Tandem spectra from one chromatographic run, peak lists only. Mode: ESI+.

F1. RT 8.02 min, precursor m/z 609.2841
[179.082:7],
[182.193:8],
[185.106:7],
[197.961:8],
[200.953:12],
[201.961:9],
[263.110:7],
[293.160:7],
[326.203:7],
[373.270:8],
[440.859:8],
[451.283:8],
[474.285:7],
[476.219:10],
[486.194:10],
[503.236:13],
[513.218:15],
[516.248:22],
[521.256:7],
[531.235:60],
[532.240:14],
[533.257:13],
[549.251:18],
[550.260:16],
[551.265:8],
[557.191:8],
[559.235:44],
[560.244:14],
[561.238:11],
[577.238:11],
[581.257:8],
[581.294:8],
[586.631:7],
[591.262:100],
[592.273:42],
[593.261:7]

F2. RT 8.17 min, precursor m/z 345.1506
[95.086:12],
[102.058:8],
[105.053:12],
[106.004:9],
[111.098:10],
[112.001:8],
[112.022:10],
[115.058:11],
[118.066:11],
[119.073:13],
[121.012:11],
[128.983:10],
[138.036:24],
[142.024:10],
[150.037:9],
[152.053:47],
[153.058:100],
[153.154:9],
[154.061:23],
[154.106:10],
[158.097:13],
[163.040:12],
[166.068:23],
[173.124:10],
[178.069:9],
[190.064:9],
[191.072:9],
[192.081:16],
[196.994:11],
[204.076:9],
[206.099:10],
[217.088:9],
[221.118:11],
[244.116:18],
[286.167:11],
[304.102:11]

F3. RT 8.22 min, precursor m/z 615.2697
[119.084:18],
[158.102:15],
[190.913:18],
[218.924:12],
[243.942:14],
[244.060:14],
[259.164:18],
[281.990:14],
[292.177:12],
[295.120:17],
[316.982:13],
[325.141:14],
[332.223:16],
[337.215:15],
[347.185:15],
[357.202:18],
[363.215:17],
[366.199:17],
[372.886:13],
[398.857:16],
[463.144:13],
[471.378:13],
[482.168:12],
[488.380:15],
[503.127:14],
[521.224:12],
[530.277:17],
[537.229:15],
[539.242:100],
[539.324:20],
[540.250:71],
[541.269:15],
[542.242:23],
[583.228:13],
[596.093:14],
[599.231:13]

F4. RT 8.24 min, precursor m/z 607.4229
[103.038:29],
[107.970:27],
[147.114:27],
[158.964:36],
[189.124:26],
[200.952:100],
[201.949:39],
[226.949:56],
[255.152:41],
[259.148:29],
[267.903:28],
[268.947:25],
[274.171:32],
[277.115:25],
[334.240:37],
[354.892:24],
[390.251:27],
[401.257:51],
[401.289:37],
[428.878:34],
[467.183:30],
[503.337:29],
[515.345:33],
[516.358:29],
[529.009:33],
[537.317:25],
[542.473:40],
[548.244:48],
[569.278:25],
[590.271:36],
[590.373:29],
[603.521:29],
[604.421:32],
[604.530:25],
[605.425:35],
[605.533:35]

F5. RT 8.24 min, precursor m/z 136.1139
[95.071:13],
[105.063:16],
[118.063:20],
[119.072:19],
[120.078:80],
[121.089:100],
[121.150:5],
[122.091:15],
[134.098:23],
[136.111:48]

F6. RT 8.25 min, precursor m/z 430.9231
[140.938:14],
[158.963:31],
[164.913:11],
[218.177:9],
[226.950:73],
[231.037:12],
[232.039:18],
[245.224:14],
[287.243:26],
[294.942:11],
[296.146:14],
[301.213:15],
[318.195:12],
[320.225:10],
[327.226:15],
[335.905:9],
[345.163:8],
[363.224:34],
[365.299:31],
[366.305:19],
[368.235:19],
[369.233:17],
[372.245:13],
[382.178:16],
[388.165:14],
[388.276:15],
[389.166:15],
[390.167:13],
[391.169:15],
[427.210:9],
[428.301:17],
[428.341:16],
[429.162:7],
[429.208:8],
[429.265:100],
[429.365:19]

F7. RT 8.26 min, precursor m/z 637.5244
[107.968:26],
[158.962:53],
[162.096:28],
[204.071:32],
[213.133:33],
[226.949:100],
[289.002:23],
[292.913:21],
[294.936:26],
[301.210:21],
[307.128:28],
[315.142:25],
[320.231:34],
[321.246:33],
[331.184:24],
[335.125:28],
[362.928:22],
[363.231:24],
[365.262:28],
[365.303:59],
[366.882:25],
[367.297:22],
[371.163:37],
[372.895:26],
[430.963:22],
[431.172:36],
[433.329:34],
[437.194:26],
[438.199:29],
[492.264:30],
[499.185:25],
[545.324:23],
[577.371:23],
[635.144:22],
[635.377:27],
[635.439:22]

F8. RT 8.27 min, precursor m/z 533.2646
[105.070:8],
[107.966:5],
[151.146:6],
[161.134:6],
[194.934:5],
[197.078:6],
[212.930:5],
[262.920:10],
[263.204:5],
[278.150:7],
[305.098:6],
[353.178:6],
[400.179:5],
[401.322:5],
[423.460:6],
[449.173:6],
[461.224:6],
[471.206:5],
[488.221:5],
[489.240:5],
[490.279:5],
[491.183:5],
[504.205:5],
[505.266:9],
[505.900:8],
[506.274:7],
[508.984:5],
[515.246:100],
[515.406:5],
[516.251:22],
[517.262:5],
[519.327:5],
[530.430:5],
[530.540:5],
[531.239:7],
[531.368:5]

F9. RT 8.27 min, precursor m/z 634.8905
[158.959:37],
[177.080:32],
[221.106:29],
[226.955:79],
[259.235:40],
[262.924:30],
[265.972:47],
[289.147:30],
[294.940:48],
[296.195:30],
[313.204:66],
[326.902:44],
[345.904:27],
[349.087:31],
[356.913:33],
[362.932:100],
[367.293:36],
[384.178:35],
[418.181:44],
[429.246:29],
[430.916:61],
[432.174:27],
[433.060:29],
[498.923:38],
[499.164:67],
[501.176:30],
[502.169:32],
[533.303:31],
[551.425:45],
[552.447:56],
[568.155:38],
[604.334:27],
[610.505:30],
[618.418:27],
[633.164:32],
[633.323:30]

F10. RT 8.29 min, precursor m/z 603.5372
[168.076:57],
[190.048:49],
[221.082:54],
[231.037:47],
[237.044:44],
[286.275:55],
[287.257:45],
[301.212:72],
[302.212:49],
[303.223:56],
[307.103:58],
[307.194:40],
[317.205:53],
[323.117:42],
[326.229:65],
[329.249:56],
[339.188:51],
[349.209:42],
[367.186:41],
[368.190:57],
[374.114:40],
[375.265:54],
[379.243:44],
[393.135:100],
[401.250:39],
[430.298:77],
[437.178:42],
[457.350:51],
[469.164:49],
[495.169:54],
[549.239:49],
[572.365:67],
[586.420:40],
[598.258:45],
[601.352:99],
[601.394:60]

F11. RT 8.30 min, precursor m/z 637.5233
[158.966:18],
[189.091:17],
[220.932:21],
[226.954:100],
[231.055:16],
[237.106:19],
[294.143:23],
[295.198:22],
[296.188:18],
[297.203:21],
[298.119:22],
[299.185:21],
[301.208:37],
[302.214:19],
[314.204:54],
[320.232:62],
[331.224:16],
[332.220:31],
[357.266:20],
[362.916:17],
[365.179:22],
[372.230:19],
[379.189:33],
[397.055:19],
[399.247:19],
[428.339:17],
[431.171:17],
[437.182:19],
[464.374:18],
[577.260:17],
[597.362:29],
[597.408:22],
[599.373:21],
[607.229:18],
[635.370:18],
[635.695:19]

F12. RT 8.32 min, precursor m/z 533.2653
[119.087:9],
[149.093:8],
[171.005:9],
[201.133:10],
[249.111:9],
[259.248:8],
[268.126:7],
[279.229:11],
[280.236:10],
[281.089:8],
[301.211:8],
[321.242:8],
[331.215:13],
[361.201:11],
[399.228:9],
[433.297:7],
[463.291:8],
[466.337:8],
[471.245:8],
[475.242:10],
[477.261:9],
[490.272:7],
[495.263:10],
[498.217:8],
[504.178:11],
[505.257:15],
[506.270:11],
[513.235:25],
[515.245:100],
[515.303:8],
[516.090:8],
[516.245:22],
[516.398:11],
[517.246:15],
[531.239:17],
[531.386:17]

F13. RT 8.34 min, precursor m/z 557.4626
[123.041:12],
[148.947:9],
[158.959:10],
[190.117:9],
[191.916:9],
[200.949:24],
[220.941:8],
[229.196:8],
[233.121:11],
[247.074:12],
[281.003:10],
[288.925:10],
[298.138:11],
[301.210:100],
[301.736:6],
[302.214:25],
[336.950:11],
[337.246:11],
[342.242:15],
[351.236:10],
[429.156:11],
[437.204:8],
[455.150:6],
[457.390:8],
[487.222:7],
[509.228:5],
[521.285:5],
[528.485:8],
[537.241:10],
[538.233:13],
[553.915:7],
[554.412:8],
[554.745:8],
[554.866:10],
[555.217:6],
[555.448:8]

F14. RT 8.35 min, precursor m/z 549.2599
[158.962:32],
[171.120:20],
[189.015:24],
[194.991:24],
[215.067:26],
[306.167:21],
[327.220:26],
[351.225:23],
[353.306:25],
[407.322:23],
[421.236:18],
[437.217:31],
[439.262:27],
[475.200:27],
[475.268:28],
[476.224:86],
[477.220:47],
[477.277:50],
[481.370:18],
[487.411:21],
[488.224:26],
[489.223:20],
[491.501:31],
[502.223:25],
[503.243:100],
[504.244:95],
[504.290:21],
[505.260:26],
[505.281:19],
[508.146:20],
[521.258:89],
[522.257:80],
[523.270:35],
[533.240:20],
[539.125:19],
[547.330:20]

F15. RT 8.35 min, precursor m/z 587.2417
[137.139:11],
[160.085:9],
[219.114:8],
[226.946:15],
[227.074:13],
[243.943:10],
[245.110:10],
[295.172:9],
[306.219:13],
[311.153:9],
[313.210:12],
[329.134:10],
[366.897:11],
[431.179:8],
[450.255:12],
[469.338:8],
[478.266:11],
[484.191:8],
[485.212:10],
[488.237:8],
[493.360:11],
[504.930:10],
[511.211:25],
[511.318:11],
[512.228:8],
[525.223:9],
[527.201:18],
[529.231:10],
[530.220:8],
[543.239:20],
[544.241:16],
[546.238:11],
[546.269:11],
[572.238:11],
[577.114:11],
[587.233:100]

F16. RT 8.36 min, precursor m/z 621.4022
[133.121:10],
[134.068:10],
[158.962:9],
[192.117:13],
[193.078:14],
[210.099:12],
[226.954:16],
[280.859:14],
[280.909:13],
[281.928:14],
[282.319:10],
[289.156:23],
[291.117:11],
[291.182:10],
[291.232:12],
[303.235:12],
[314.190:13],
[315.281:12],
[330.906:12],
[337.930:10],
[339.274:16],
[352.394:10],
[353.343:11],
[365.306:12],
[388.293:11],
[405.260:10],
[419.228:10],
[483.294:11],
[529.344:14],
[532.326:10],
[536.245:11],
[556.241:10],
[565.431:12],
[574.182:10],
[619.444:10],
[621.393:100]

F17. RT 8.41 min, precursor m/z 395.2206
[80.970:8],
[149.024:17],
[157.099:17],
[173.053:20],
[191.143:20],
[194.937:21],
[195.109:10],
[211.094:20],
[229.047:19],
[249.156:12],
[253.149:11],
[255.202:19],
[265.092:6],
[282.290:13],
[305.225:10],
[321.215:5],
[324.221:18],
[327.224:100],
[327.663:5],
[327.851:6],
[328.222:11],
[328.247:13],
[328.301:12],
[330.237:11],
[337.188:14],
[357.227:15],
[379.187:12],
[393.202:46]

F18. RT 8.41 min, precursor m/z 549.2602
[117.023:51],
[123.042:52],
[136.059:46],
[163.138:63],
[178.100:65],
[226.946:55],
[235.129:52],
[239.156:71],
[251.124:62],
[276.232:94],
[293.187:72],
[293.217:51],
[305.114:48],
[327.228:74],
[377.236:48],
[377.399:65],
[423.318:45],
[451.210:47],
[476.224:100],
[478.302:43],
[481.196:50],
[481.284:66],
[483.351:61],
[489.236:56],
[494.206:48],
[502.233:48],
[502.674:65],
[504.245:44],
[505.259:93],
[506.262:43],
[516.412:45],
[521.254:57],
[531.224:57],
[532.257:50],
[537.532:57],
[547.419:54]

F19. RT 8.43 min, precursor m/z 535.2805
[95.084:49],
[129.990:41],
[188.150:36],
[192.071:36],
[197.074:37],
[226.949:36],
[235.129:46],
[256.112:29],
[259.952:36],
[262.919:30],
[295.156:41],
[327.227:64],
[328.236:45],
[346.216:48],
[380.226:38],
[380.781:46],
[422.794:43],
[435.263:32],
[460.289:36],
[461.268:52],
[465.260:40],
[477.305:29],
[489.333:33],
[492.556:31],
[497.325:32],
[500.392:58],
[507.272:40],
[508.287:36],
[515.245:40],
[515.313:35],
[515.416:38],
[519.256:34],
[532.459:47],
[532.606:33],
[533.253:100],
[533.376:36]

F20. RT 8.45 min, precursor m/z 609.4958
[107.961:5],
[117.030:5],
[145.100:5],
[164.011:6],
[181.101:5],
[200.952:21],
[211.100:7],
[226.947:5],
[292.925:5],
[295.140:4],
[307.127:5],
[313.282:5],
[319.118:5],
[327.225:100],
[328.230:27],
[346.232:5],
[353.195:5],
[383.299:4],
[403.236:4],
[515.350:5],
[525.160:6],
[547.357:5],
[606.447:6],
[606.535:5],
[607.412:9]

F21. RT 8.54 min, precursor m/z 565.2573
[159.112:23],
[215.139:23],
[216.938:23],
[226.084:27],
[226.917:30],
[226.947:100],
[227.951:29],
[236.138:23],
[240.121:21],
[257.153:37],
[260.133:19],
[294.146:17],
[311.952:19],
[322.340:20],
[339.133:19],
[353.304:25],
[362.915:19],
[427.432:21],
[431.176:20],
[447.234:17],
[459.305:16],
[497.336:19],
[503.228:17],
[503.255:36],
[504.255:19],
[505.243:23],
[521.241:27],
[521.250:21],
[522.251:31],
[531.543:33],
[537.252:51],
[545.314:20],
[547.239:22],
[550.565:21],
[562.475:27],
[563.228:27]

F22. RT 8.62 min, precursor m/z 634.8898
[158.961:16],
[158.985:16],
[208.953:19],
[226.951:100],
[228.953:20],
[235.064:13],
[264.159:20],
[280.903:14],
[293.121:14],
[295.098:17],
[295.125:13],
[297.187:15],
[299.135:11],
[301.913:12],
[335.276:16],
[353.284:17],
[362.930:17],
[369.912:16],
[378.919:15],
[403.228:15],
[416.239:13],
[430.865:15],
[430.902:17],
[431.886:14],
[446.900:15],
[499.227:11],
[502.349:15],
[564.368:13],
[571.354:11],
[575.321:14],
[575.414:12],
[579.278:17],
[590.391:17],
[595.912:11],
[604.410:15],
[632.458:21]

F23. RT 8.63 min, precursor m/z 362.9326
[149.024:78],
[158.964:100],
[191.145:39],
[209.083:34],
[221.113:26],
[226.952:40],
[230.060:28],
[250.178:29],
[303.133:40],
[303.263:41],
[305.221:53],
[320.287:29],
[333.245:33],
[343.112:40],
[361.247:49]

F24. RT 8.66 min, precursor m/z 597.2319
[158.964:7],
[160.113:6],
[163.073:4],
[172.121:6],
[214.995:5],
[218.925:5],
[226.945:11],
[235.130:6],
[243.938:5],
[270.038:9],
[288.177:6],
[289.913:4],
[296.137:4],
[299.217:5],
[350.101:30],
[351.101:8],
[352.095:15],
[352.901:4],
[367.187:8],
[391.090:25],
[391.136:5],
[392.088:23],
[393.104:100],
[393.179:5],
[394.104:21],
[394.166:5],
[395.101:44],
[492.683:5],
[499.127:4],
[527.222:4],
[595.346:4],
[595.392:5]

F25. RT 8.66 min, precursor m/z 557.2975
[151.109:8],
[159.115:8],
[165.084:7],
[171.005:6],
[200.947:6],
[207.161:10],
[216.918:6],
[220.929:9],
[226.961:9],
[227.108:8],
[232.034:9],
[251.125:7],
[264.925:7],
[290.221:5],
[307.205:5],
[314.270:10],
[315.224:10],
[329.173:5],
[331.182:6],
[332.173:7],
[346.670:6],
[351.150:8],
[352.143:7],
[353.165:100],
[353.233:9],
[354.035:6],
[354.168:46],
[355.162:31],
[357.353:5],
[358.750:5],
[427.310:9],
[443.149:7],
[445.162:20],
[463.376:7],
[491.262:5],
[555.275:13]

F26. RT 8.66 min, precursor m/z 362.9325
[109.100:16],
[149.023:12],
[150.023:15],
[158.963:100],
[159.064:7],
[159.964:15],
[173.127:16],
[176.961:18],
[186.090:13],
[226.951:30],
[228.961:12],
[230.049:11],
[247.142:9],
[274.211:14],
[315.210:14],
[316.267:12],
[322.248:10],
[337.180:13],
[342.308:12],
[361.192:16],
[361.236:21],
[361.352:11]

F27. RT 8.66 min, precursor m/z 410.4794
[147.032:62],
[158.115:100],
[174.008:44],
[186.218:59],
[214.250:62],
[215.259:87],
[223.147:70],
[242.282:82],
[270.317:84],
[297.227:52],
[305.143:65],
[351.146:39]

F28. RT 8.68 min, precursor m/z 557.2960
[158.956:8],
[200.950:21],
[219.166:10],
[226.951:5],
[227.108:10],
[238.948:10],
[241.125:9],
[269.146:7],
[269.281:6],
[285.137:6],
[287.174:11],
[288.931:10],
[292.895:6],
[293.079:9],
[327.189:13],
[329.162:8],
[331.185:9],
[336.938:7],
[353.164:100],
[353.246:7],
[354.164:34],
[355.212:9],
[357.146:6],
[367.427:8],
[375.138:5],
[387.164:8],
[445.163:25],
[445.213:10],
[446.150:5],
[447.155:6],
[503.271:8],
[524.360:7],
[527.930:7],
[540.515:6],
[555.418:5],
[555.458:11]

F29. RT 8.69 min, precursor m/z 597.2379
[107.970:7],
[109.100:6],
[111.107:6],
[132.964:6],
[150.108:5],
[151.073:5],
[197.128:5],
[200.941:7],
[210.096:6],
[214.985:7],
[226.963:4],
[229.769:4],
[233.081:5],
[239.967:8],
[251.176:5],
[262.104:5],
[282.174:5],
[295.117:5],
[318.234:6],
[339.134:5],
[345.188:5],
[348.087:5],
[350.103:29],
[352.093:20],
[367.183:9],
[391.087:14],
[393.106:100],
[393.869:8],
[394.108:28],
[395.106:34],
[396.119:11],
[397.119:5],
[401.202:4],
[430.926:4],
[463.333:5],
[594.273:6]

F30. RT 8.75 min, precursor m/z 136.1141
[95.067:16],
[106.062:69],
[107.071:18],
[108.852:22],
[118.066:18],
[120.079:93],
[121.087:100],
[121.928:6],
[122.095:21],
[123.129:16],
[124.072:13],
[134.094:27]

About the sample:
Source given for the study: Scleractinia
MS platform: maXis
Preparation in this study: Scrapings from ARMS units extracted and analysed by LC-MS/MS on a Bruker maXis qTOF.
Setting: coral reef with pH gradient, Papua New Guinea
Material: ARMS unit scrapings
Method: maXis qTOF LC-MS
Data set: Papua New Guinea pH gradient ARMS
